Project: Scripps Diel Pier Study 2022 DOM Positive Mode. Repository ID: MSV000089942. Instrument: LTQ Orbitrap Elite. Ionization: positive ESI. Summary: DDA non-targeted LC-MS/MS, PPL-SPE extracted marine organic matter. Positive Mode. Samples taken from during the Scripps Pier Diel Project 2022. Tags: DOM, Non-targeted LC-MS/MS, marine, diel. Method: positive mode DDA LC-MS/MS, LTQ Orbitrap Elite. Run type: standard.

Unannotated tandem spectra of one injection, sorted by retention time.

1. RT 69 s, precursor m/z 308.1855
strong (>30%): 308.184
weak (<5%): 168.960 263.100 290.065 290.105 291.134

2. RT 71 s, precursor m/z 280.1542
strong (>30%): 280.155
weak (<5%): 162.091 220.096 230.101 234.073 234.112 262.071 262.104 262.141 262.181 263.102

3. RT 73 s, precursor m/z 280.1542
strong (>30%): 280.156
weak (<5%): 216.139 234.114 248.093 262.069 262.109 262.141

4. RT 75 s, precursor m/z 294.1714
strong (>30%): 294.169
weak (<5%): 84.080 124.075 166.071 168.101 201.066 220.097 230.081 234.111 244.119 248.090 249.121 262.070 262.128 266.102 276.083 276.121 277.119 277.153

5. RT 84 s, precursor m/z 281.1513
strong (>30%): 281.151
medium (5-30%): 263.102 263.138
weak (<5%): 123.079 134.096 235.107 236.093 237.122 245.093 245.128 249.090 253.121 264.087

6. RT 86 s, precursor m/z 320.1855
strong (>30%): 320.185
weak (<5%): 260.103 274.108 275.103 276.131 276.161 302.067 302.106 302.143 303.096 303.133

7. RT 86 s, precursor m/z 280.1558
strong (>30%): 280.154
weak (<5%): 234.076 248.093 262.068 262.105 262.142 263.098

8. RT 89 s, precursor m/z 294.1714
strong (>30%): 294.169
weak (<5%): 124.075 162.090 248.090 249.122 266.100 276.083 276.120 276.160 277.118

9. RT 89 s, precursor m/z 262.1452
strong (>30%): 262.143
weak (<5%): 126.090 212.091 234.075 244.097

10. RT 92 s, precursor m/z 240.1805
strong (>30%): 180.138 222.076 222.113 222.148
medium (5-30%): 60.039 136.905 180.065 194.082 194.117 195.123 204.066 208.060 212.071 212.108 216.916

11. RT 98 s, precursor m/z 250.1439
strong (>30%): 250.143
weak (<5%): 176.106 204.102 206.118 218.044 232.062 232.096 232.130 236.055

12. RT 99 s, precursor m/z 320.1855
strong (>30%): 320.185
weak (<5%): 257.112 260.091 274.071 274.111 275.101 276.125 292.082 292.119 302.029 302.104 302.142 303.096 303.135

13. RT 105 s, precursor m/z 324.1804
strong (>30%): 324.182
medium (5-30%): 163.061
weak (<5%): 246.114 260.093 264.088 264.128 265.119 270.028 278.105 278.144 279.136 288.084 288.159 292.049 306.064 306.101 306.144 306.175 307.096 307.126

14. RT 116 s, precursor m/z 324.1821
strong (>30%): 324.182
weak (<5%): 154.086 260.090 264.089 278.098 279.135 288.088 288.125 292.140 305.152 306.101 306.139 306.174 307.096 307.130

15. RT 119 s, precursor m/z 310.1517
strong (>30%): 310.149
weak (<5%): 124.112 180.101 264.084 264.121 291.133 292.077 292.115 292.155 292.190 293.115

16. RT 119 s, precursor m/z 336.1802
strong (>30%): 336.181
weak (<5%): 160.096 208.133 234.113 273.124 275.139 277.052 277.119 290.105 290.145 291.131 292.159 300.125 308.111 318.100 318.140 318.173 319.130

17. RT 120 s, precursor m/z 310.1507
strong (>30%): 310.150
weak (<5%): 180.101 184.133 264.085 264.120 265.120 274.107 279.143 291.133 292.079 292.114 292.156 292.192 293.114

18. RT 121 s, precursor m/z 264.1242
strong (>30%): 264.122
medium (5-30%): 246.111
weak (<5%): 204.066 204.101 218.080 218.116 220.097 220.133 228.102 232.093 236.091 245.128 246.077 246.149 247.105

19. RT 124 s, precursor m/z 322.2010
strong (>30%): 322.202
weak (<5%): 138.054 208.046 276.089 276.128 277.119 304.084 304.123 304.163 305.113

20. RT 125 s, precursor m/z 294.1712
strong (>30%): 294.172
weak (<5%): 152.056 230.080 234.073 234.114 248.089 248.130 249.128 258.077 266.099 276.089 276.120 276.159 277.121

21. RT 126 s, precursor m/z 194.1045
strong (>30%): 194.103
weak (<5%): 124.050 148.112 162.091 166.086 176.070 176.106

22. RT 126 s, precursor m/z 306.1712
strong (>30%): 306.172
weak (<5%): 96.080 260.089 261.122 274.143 278.100 288.089 288.129 288.163 289.120

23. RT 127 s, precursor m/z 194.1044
strong (>30%): 194.103
weak (<5%): 124.050 162.091 176.070 176.107

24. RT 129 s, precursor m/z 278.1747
strong (>30%): 278.175
weak (<5%): 136.061 158.081 232.095 260.088 260.126 261.121

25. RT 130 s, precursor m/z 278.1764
strong (>30%): 278.174
weak (<5%): 136.061 158.081 232.096 233.127 260.089 260.128 261.122

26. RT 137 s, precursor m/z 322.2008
strong (>30%): 322.203
weak (<5%): 305.115 305.152

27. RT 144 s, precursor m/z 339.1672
strong (>30%): 339.163
medium (5-30%): 226.082 277.165 321.153
weak (<5%): 227.084 236.066 249.170 267.181 279.169 293.161 295.176 311.170 321.183 322.160

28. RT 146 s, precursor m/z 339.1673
strong (>30%): 339.162
medium (5-30%): 226.082 277.166 321.151
weak (<5%): 153.066 154.097 236.066 249.168 267.181 279.171 293.156 295.176 307.128 311.171 321.184

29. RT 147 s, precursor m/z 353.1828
strong (>30%): 325.187 335.125 335.164
medium (5-30%): 212.104 293.151 307.173 308.151 321.108 321.144 334.136 334.171

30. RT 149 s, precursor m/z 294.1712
strong (>30%): 294.170
weak (<5%): 204.122 248.090 248.127 249.124 262.968 276.082 276.120 276.160 277.118

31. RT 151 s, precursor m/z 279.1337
strong (>30%): 279.135
medium (5-30%): 261.122
weak (<5%): 163.086 247.107

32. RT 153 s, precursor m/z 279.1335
strong (>30%): 279.136
medium (5-30%): 261.123
weak (<5%): 233.129 235.145 247.106

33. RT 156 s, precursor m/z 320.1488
strong (>30%): 320.151
weak (<5%): 230.154 258.147 276.159 302.143

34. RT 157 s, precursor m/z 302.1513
strong (>30%): 302.148
weak (<5%): 102.091 123.116 172.108 274.106 285.191

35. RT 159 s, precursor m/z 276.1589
strong (>30%): 276.159
weak (<5%): 188.142

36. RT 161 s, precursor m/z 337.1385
strong (>30%): 337.141
medium (5-30%): 305.112 319.128
weak (<5%): 151.087 247.143 261.123 275.139 277.118 287.104 291.135 293.149 301.118 319.094 319.168 320.110

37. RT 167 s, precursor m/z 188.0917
strong (>30%): 128.070 146.081 156.065 188.092
medium (5-30%): 114.054 168.056
weak (<5%): 86.060 96.044 140.061 142.049 146.060 160.075

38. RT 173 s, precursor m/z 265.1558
strong (>30%): 265.154
medium (5-30%): 247.144
weak (<5%): 229.133 247.108

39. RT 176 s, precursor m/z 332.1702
strong (>30%): 154.086 172.095 314.195

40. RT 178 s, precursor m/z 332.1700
strong (>30%): 332.185
medium (5-30%): 332.150 332.221
weak (<5%): 331.166 331.203 332.111
